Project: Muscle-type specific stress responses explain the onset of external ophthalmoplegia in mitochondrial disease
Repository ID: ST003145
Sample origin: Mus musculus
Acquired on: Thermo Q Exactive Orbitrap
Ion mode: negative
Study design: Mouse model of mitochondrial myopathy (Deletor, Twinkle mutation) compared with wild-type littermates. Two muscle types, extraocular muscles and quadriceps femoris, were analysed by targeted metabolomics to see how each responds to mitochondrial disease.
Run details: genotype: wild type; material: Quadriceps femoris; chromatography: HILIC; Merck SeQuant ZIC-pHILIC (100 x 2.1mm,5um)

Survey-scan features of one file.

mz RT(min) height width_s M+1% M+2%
341.109 11.37 4.7e5 18 - -
542.993 11.39 1.7e6 8 - -
424.966 11.39 7.1e5 7 - -
640.972 11.41 7.7e5 6 - -
112.041 11.43 2.2e5 11 - -
601.139 11.45 2.5e6 15 26 -
586.855 11.45 2.0e6 18 - -
194.956 11.45 7.9e5 19 - -
797.097 11.45 7.3e5 14 - -
256.236 11.47 5.4e5 30 - -
738.950 11.47 4.9e5 12 - -
196.951 11.49 1.9e6 30 - -
98.974 11.49 1.7e6 32 - -
699.119 11.49 1.5e6 12 - -
684.835 11.49 8.4e5 11 - -
178.940 11.49 6.9e5 17 - -
89.002 11.49 4.4e5 43 - -
174.947 11.49 4.0e5 20 - -
488.877 11.51 4.4e6 14 - -
294.928 11.51 9.3e5 25 - -
445.053 11.51 4.3e5 7 - -
96.967 11.53 1.4e6 9 - -
84.009 11.55 2.0e6 332 - -
133.008 11.55 9.7e5 7 - -
194.937 11.55 7.6e5 27 - -
115.004 11.57 7.1e6 6 - -
72.993 11.57 6.3e5 8 - -
195.951 11.57 5.0e5 19 - -
195.019 11.57 4.3e5 27 - -
230.991 11.59 2.4e6 10 - -
158.925 11.59 1.1e6 30 - -
392.905 11.59 4.1e5 23 - -
101.025 11.59 3.7e5 7 - -
96.944 11.61 8.3e5 19 - -
124.007 11.61 8.2e5 8 - -
96.995 11.61 7.2e5 17 - -
189.052 11.61 4.0e5 10 - -
96.996 11.65 9.0e5 20 - -
266.968 11.65 8.7e5 10 - -
168.991 11.67 2.2e6 10 - -
71.014 11.69 2.9e6 11 - -
179.056 11.71 3.2e6 11 - -
254.913 11.71 3.4e5 8 - -
87.009 11.73 7.2e5 26 - -
277.033 11.73 5.3e5 7 - -
194.875 11.73 4.1e5 20 - -
91.022 11.73 3.2e5 14 - -
227.202 11.73 2.3e5 7 - -
187.001 11.75 6.8e5 32 - -
565.049 11.77 4.0e5 7 - -
129.056 11.79 5.8e5 38 - -
135.030 11.85 1.9e6 12 - -
207.015 11.87 1.1e6 12 - -
96.973 11.87 8.4e5 11 - -
256.236 11.87 4.8e5 36 - -
89.047 11.87 4.2e5 95 - -
460.028 11.91 1.5e6 11 - -
59.997 11.91 4.3e5 73 - -
60.981 11.93 6.2e6 6 - -
180.522 11.93 1.0e6 11 - -
157.123 11.93 5.0e5 108 - -
152.986 11.93 4.3e5 8 - -
96.945 11.93 3.7e5 11 - -
362.051 11.95 5.3e6 11 11 -
203.104 11.97 8.0e5 9 - -
558.005 11.97 6.2e5 12 - -
60.997 12.01 1.7e6 24 - -
88.041 12.01 1.1e6 120 - -
89.028 12.03 3.5e5 9 - -
259.022 12.07 7.1e5 8 - -
61.012 12.07 6.9e5 11 - -
59.985 12.07 3.9e5 18 - -
196.989 12.09 3.8e5 9 - -
151.038 12.11 5.1e5 8 - -
392.981 12.11 4.5e5 7 - -
394.985 12.12 4.5e5 7 - -
303.084 12.14 2.4e6 9 - -
401.061 12.14 9.6e5 11 - -
115.040 12.16 2.4e5 7 - -
61.005 12.18 6.7e6 7 - -
60.987 12.18 1.3e6 8 - -
611.146 12.18 8.5e5 9 - -
114.056 12.18 2.8e5 11 - -
305.069 12.20 5.0e5 11 - -
89.047 12.22 3.7e5 19 - -
103.041 12.32 4.4e5 69 - -
209.030 12.34 1.2e6 27 - -
168.981 12.38 4.9e5 6 - -
254.982 12.38 3.6e5 7 - -
61.005 12.40 8.2e6 8 - -
165.041 12.42 7.0e5 21 - -
101.025 12.44 4.2e5 57 - -
256.236 12.46 3.5e5 60 - -
163.061 12.46 3.2e5 13 - -
62.013 12.50 4.1e5 47 - -
75.009 12.52 5.8e5 34 - -
59.985 12.56 4.2e5 69 - -
247.057 12.58 4.9e5 5 - -
143.108 12.60 3.2e5 21 - -
336.016 12.64 2.2e6 11 - -
